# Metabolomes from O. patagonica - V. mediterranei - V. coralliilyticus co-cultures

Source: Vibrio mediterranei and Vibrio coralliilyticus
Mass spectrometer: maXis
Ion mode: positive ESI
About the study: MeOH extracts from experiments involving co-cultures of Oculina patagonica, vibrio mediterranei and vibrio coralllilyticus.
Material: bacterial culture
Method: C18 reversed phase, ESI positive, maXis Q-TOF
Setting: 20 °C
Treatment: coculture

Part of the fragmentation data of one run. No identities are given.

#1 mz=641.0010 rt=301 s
602.0282 100
641.0042 57
602.1069 28
318.1616 25
402.1867 23
607.2889 22
307.9471 20
468.2059 19
324.7452 18
573.1607 18
601.9645 18
531.0024 17
545.5698 17
554.8939 17
331.1401 16
638.0118 16
515.8849 16
604.0215 15
512.8372 14
413.2372 13
547.0971 13
327.3878 12
511.9653 12
622.0305 8
498.0442 8

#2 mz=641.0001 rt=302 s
602.0181 100
641.0078 53
440.0747 32
320.0569 28
559.0196 25
302.1582 24
563.0877 23
509.5287 22
183.1485 21
566.0345 21
259.1433 20
617.9864 19
514.2670 19
530.9664 19
540.0531 18
282.1444 17
515.0196 17
582.0027 17
603.0286 17
518.2488 17
635.8415 15
211.1423 15
477.9733 15
344.1700 14
382.2592 14
408.0714 14
429.2792 13
502.9898 12
521.3668 12
461.0262 12
557.0042 12
574.2917 12
517.9875 12
567.0980 12
406.1935 11
547.9910 10

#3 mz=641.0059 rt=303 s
602.0298 100
603.0229 90
641.0001 72
519.9945 71
598.7920 69
637.9799 66
539.0040 54
482.2844 48
582.0265 48
188.9111 47
358.8972 47
601.9697 45
296.0608 43
350.2099 43
138.1542 42
210.9651 42
534.9893 42
149.1015 41
583.3026 41
490.9257 40
638.3621 40
538.0006 39
295.0273 38
314.1583 38
515.0190 38
536.7042 38
291.0230 35
455.0791 35
573.0281 33
173.9401 32
552.9406 31
597.9604 31
398.1955 30
575.0060 29
602.1674 27
472.1815 26

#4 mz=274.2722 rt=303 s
274.2702 100
250.9300 17
254.2493 16
213.2363 15
129.1131 15
268.9468 15
191.0245 15
240.0703 15
257.2688 14
255.2587 14
249.7729 13
210.9498 11
232.1844 10
156.0952 10
230.1680 10

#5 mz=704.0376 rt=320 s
644.0220 100
415.9156 24
235.0944 21
307.0144 19
608.9293 18
136.0714 16
645.0186 16
552.9481 15
570.0220 14
577.5264 14
361.1426 14
482.1169 14
485.0816 14
646.0320 14
203.1062 13
567.0499 13
506.4672 13
697.9692 13
317.0101 13
644.9409 13
206.0990 12
617.7676 12
203.1859 11
502.8602 11
502.9429 10
617.0663 10
465.1533 10
571.0163 10
616.0952 9
504.9872 9
457.0140 8
553.2556 7
558.8409 7
701.0685 7
581.3352 7
562.8680 6

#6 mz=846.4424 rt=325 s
437.1945 100
119.0855 37
415.2143 23
135.0802 10
120.0885 6
281.1425 5
416.2330 4
622.0309 3
429.2586 3
432.2505 3

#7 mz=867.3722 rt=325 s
453.1633 100
454.1678 28
455.1697 11
672.3023 6
453.2210 5
612.1302 5
390.0057 4
224.0927 4
454.2745 4
453.2479 4
420.6750 4
164.9266 4
456.1949 3
448.3683 3
457.8773 3
749.0651 3
713.9518 3
437.1879 3
839.2640 3

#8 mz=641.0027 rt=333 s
602.0220 100
305.1185 38
225.1105 37
600.7080 35
248.9912 33
304.1598 33
426.1985 30
450.9751 29
268.2518 28
575.3130 27
458.7664 26
565.3044 26
640.9937 25
519.7216 23
485.1702 23
303.0197 22
436.2255 20
517.9738 20
546.2277 20
603.0090 18
614.9875 17
521.9879 17
639.4453 17
256.1925 17
565.0693 16
638.3114 14
538.0466 13
632.0448 13

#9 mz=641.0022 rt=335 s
602.0208 100
517.2278 71
583.1369 71
481.8102 57
256.1150 56
401.0093 56
531.1401 54
603.0255 47
538.6753 45
557.8889 45
623.0291 45
538.7642 44
377.2227 43
529.3197 43
472.9694 42
520.9573 38
541.0082 38
531.8546 36
641.0038 32
473.0252 31
601.9503 31
380.8854 29
512.1989 29
208.9641 28
322.0767 27
236.0613 26
582.0135 26
486.6942 25
351.0075 24
620.9858 24
639.1055 24
226.9876 22

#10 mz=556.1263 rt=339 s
447.1895 100
448.1928 24
350.7169 22
360.1931 20
539.9968 19
269.9337 17
429.1752 17
171.1511 16
492.4271 15
207.9814 14
245.1314 13
372.1955 13
387.4704 13
451.1763 13
434.6577 13
493.1700 12
491.2267 12
354.8281 11
460.9534 11
431.1765 11
357.1172 10
497.1462 10
385.1379 10
477.9965 10
326.2024 9
190.9653 9
192.9660 9
361.2041 9
494.8849 8
280.8858 8
460.2797 8
470.9675 8
543.5742 6
168.0199 5

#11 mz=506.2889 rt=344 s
291.2319 100
347.2543 36
311.2527 25
265.1852 23
316.1393 18
205.1408 18
174.1328 17
205.0209 16
367.2783 16
413.1658 15
259.1702 15
231.0868 14
335.2658 14
322.8983 14
341.0636 13
407.1123 13
168.1001 13
191.1431 12
313.2579 12
292.2345 12
303.2366 12
424.1909 12
154.9303 11
293.2443 11
235.0953 10
353.1760 10
403.0714 10
464.2528 10
365.2694 10
413.2091 10
294.0540 10
228.9212 9
322.2573 9
345.1227 8
348.2648 8
177.0173 7

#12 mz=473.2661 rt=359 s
433.2311 100
313.2731 41
195.0004 13
415.2158 13
335.2572 11
449.1944 10
308.9399 8
154.9393 6
179.1772 5
176.9934 5
467.2056 5
290.9428 5
161.9666 5
270.9291 5
194.9728 5
220.0312 5
314.2734 5
326.9486 5
428.9916 4
149.0787 4
434.2709 4
353.2614 4
146.0000 4
383.9904 4
433.3063 3
234.8522 3
369.0488 3
394.1717 3
164.0003 3
154.0904 3

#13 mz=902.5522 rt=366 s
339.2869 100
340.2936 55
480.3044 22
121.1039 17
459.2567 16
518.2402 15
802.8834 14
715.2744 14
528.6335 13
341.2635 13
463.2159 12
280.2213 11
502.2897 11
526.6774 11
531.6311 10
462.2903 10
420.2513 10
385.0128 10
419.2516 9
622.0219 9
449.2889 8
622.8555 8
258.8962 8
481.3065 8
341.2968 8
753.0212 8
366.6624 8
463.2926 8
727.3466 8
503.2708 7
694.0337 7
477.2804 7
801.9718 6
858.9814 6
794.9958 6
866.0226 6

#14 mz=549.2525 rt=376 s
475.2179 100
457.2029 45
154.9354 21
493.2249 19
476.2066 18
228.9783 17
455.9942 16
136.9316 15
357.2293 15
458.2118 14
321.2167 14
549.2480 13
165.0116 13
328.9657 13
457.6981 12
503.7318 12
401.1783 11
306.0906 11
475.3174 11
172.9601 11
429.1582 11
457.1579 11
246.9877 11
422.3417 10
431.9768 10
546.4643 10
267.0503 10
329.1366 10
446.7374 9
340.2163 9
442.0321 8
210.9670 8
404.1009 7
493.0848 6
495.2381 5
547.4954 4

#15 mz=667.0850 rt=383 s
622.0374 100
539.9977 15
623.0328 13
477.9855 7
622.1340 6
429.1098 5
477.2423 4
340.0045 4
501.1130 4
205.0046 4
441.0023 3
627.1746 3
628.3122 3

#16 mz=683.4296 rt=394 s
683.4360 100
298.9993 15
370.0382 13
111.1226 12
339.1140 12
381.0226 12
216.9639 11
287.1434 11
215.0918 11
197.1565 10
136.0835 10
383.0407 10
641.9581 10
299.2097 9
653.6711 9
327.1054 9
382.8757 9
469.2452 8
272.8856 7
486.2549 7
315.9424 7
537.0399 7
378.8427 7
384.8970 7
589.3445 7
483.1123 7
479.2870 7
599.3367 7
295.0396 6
414.8993 5
597.3193 5
462.7978 4
681.2953 4
261.7866 3

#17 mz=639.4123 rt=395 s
639.4149 100
469.2249 23
156.9569 14
135.0905 12
232.8692 11
252.0377 10
437.2151 9
157.0982 9
375.2487 9
376.2360 9
602.0249 9
133.0826 7
531.1841 7
351.8329 6
366.8855 6
395.2426 6
317.2072 6
509.1268 5
134.9230 5
637.4229 4
447.2482 4
493.0203 4
451.1505 3
519.1011 3

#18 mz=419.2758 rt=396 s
419.2750 100
223.8842 9
333.1652 9
222.8466 8
311.2508 7
292.9781 7
341.9890 7
379.1441 7
403.0508 7
302.9215 6
331.2158 6
416.2992 5
297.9506 5
291.9364 3
276.0445 3

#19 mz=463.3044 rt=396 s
463.3011 100
337.1661 11
243.0475 10
190.9646 8
151.9545 7
150.9493 7
242.9894 6
300.2648 6
186.9603 5
379.1625 5
215.0959 4
243.1127 4
156.0733 4
142.0583 3
451.1937 3
216.0924 3
315.2014 3

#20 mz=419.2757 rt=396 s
419.2773 100
293.1340 13
332.2095 11
171.0669 7
333.1743 7
142.0591 6
307.1355 6
142.9365 5
202.9937 5
168.9505 4
297.1565 4
136.9150 4
252.9900 4
347.1156 4
348.8699 3
415.1758 2
297.1908 2

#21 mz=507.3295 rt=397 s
507.3259 100
142.0605 12
113.0680 7
189.1094 6
156.9631 5
112.0484 5
333.1279 5
194.9409 4
186.9667 4
197.0124 4
269.8058 4
206.9737 4
291.8022 4
319.2038 4
210.9624 4
504.2702 4
407.1868 4
463.2210 4
431.1924 4
289.1367 4
329.1747 4
393.1299 4
204.9381 4
450.2121 4
224.9824 3
332.1567 3
172.9575 3
346.8438 3
156.0739 3
243.8664 3
331.2205 3
390.2890 3
468.1130 3
505.2794 3
276.2899 2
412.2590 2

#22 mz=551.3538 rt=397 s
551.3555 100
467.2059 11
174.8784 8
125.0476 8
447.7954 7
344.8440 6
174.9456 6
206.9686 6
114.9518 6
549.3179 6
325.0891 6
200.1032 6
482.2225 6
451.1988 5
471.2039 5
453.2419 5
339.2167 5
457.1965 5
303.0231 5
461.1681 5
479.1521 5
449.0163 5
170.0891 4
449.1600 4
507.2625 4
204.9794 4
545.0528 4
406.1212 3
168.9562 3
437.2131 3

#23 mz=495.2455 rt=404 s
495.2458 100
463.2203 69
156.9643 38
464.2231 34
231.0037 23
463.1723 11
463.1021 10
311.1935 8
199.0208 8
327.2292 8
303.1809 7
228.9852 7
199.9781 7
316.8761 7
462.4060 7
463.3173 7
212.9900 7
239.0544 6
439.1473 6
443.8356 5
230.9603 5
446.5089 4
469.6573 4
466.0273 3

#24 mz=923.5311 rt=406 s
473.2608 100
474.2658 36
922.0148 15
134.9837 12
176.9867 8
475.2552 8
209.0224 7
252.9151 7
440.0379 6
476.2605 6
471.2183 5
282.9838 5
339.2954 5
288.9676 5
340.2942 5
473.0067 5
261.0661 5
625.1946 5
752.7177 5
263.1423 4
301.1399 4
284.9965 4
779.0458 4
903.2902 4
613.1248 4
797.6822 4
359.1260 4
643.0889 4
340.2637 4
527.0739 4
470.2197 4
495.2360 4
279.2585 4
345.2042 4
763.0192 4
379.2823 4

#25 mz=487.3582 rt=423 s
487.3581 100
133.0976 27
105.0718 24
406.1098 15
205.1781 13
262.1446 13
171.0609 12
325.0021 12
250.8807 11
355.0596 11
203.9792 10
402.0281 6
362.7788 6
107.9642 5

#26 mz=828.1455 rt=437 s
141.0573 100
155.0695 96
269.0807 95
213.1058 92
183.1000 82
512.0126 75
330.1879 71
526.9696 67
519.2282 66
491.1140 64
500.3372 56
825.4537 46
711.1749 45
248.0466 44
294.2032 44
690.2681 43
747.0204 40
313.2714 37
570.3718 36
688.4244 35

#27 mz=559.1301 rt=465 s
559.1318 100
301.0655 11
175.1060 8
227.0261 8
208.0258 7
225.0001 7
227.0568 7
228.0312 6
437.2050 6
445.2519 6
357.0697 5
264.1292 5
268.9951 5
345.0125 5
140.0714 4
515.8666 4
255.8815 4
272.2519 3
538.0903 3
430.1003 3

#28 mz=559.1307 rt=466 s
559.1259 100
269.9733 20
201.1174 17
413.2932 17
227.0618 17
299.0737 16
226.9526 15
360.1844 14
417.0311 14
224.0667 14
383.1877 14
301.0749 14
427.2702 13
225.0338 13
283.0424 12
300.0807 11
301.0527 10
542.5330 10
245.1832 10
339.1620 10
360.0642 9
286.0215 9
225.0548 9
489.2708 9
196.8638 8
227.1329 8

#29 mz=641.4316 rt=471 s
641.4269 100
416.1223 16
313.1957 13
485.7138 13
173.0770 13
639.3484 13
338.8406 13
498.2830 13
280.8844 11
434.8530 11
186.8851 10
316.2014 10
265.8530 10
391.3151 10
577.0295 9
594.4573 9
605.7343 7
603.4011 6
101.1196 6
473.2649 6
475.1335 6
570.1016 5

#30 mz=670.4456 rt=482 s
670.4498 100
622.0336 41
623.0257 28
473.2697 26
505.0010 23
393.3023 21
286.8151 20
440.2514 17
522.7901 17
207.9593 16
208.8801 15
229.1534 15
501.1410 14
311.0089 13
528.1608 12
502.2719 12
481.0643 11
440.7906 10
644.5851 9
467.2697 7
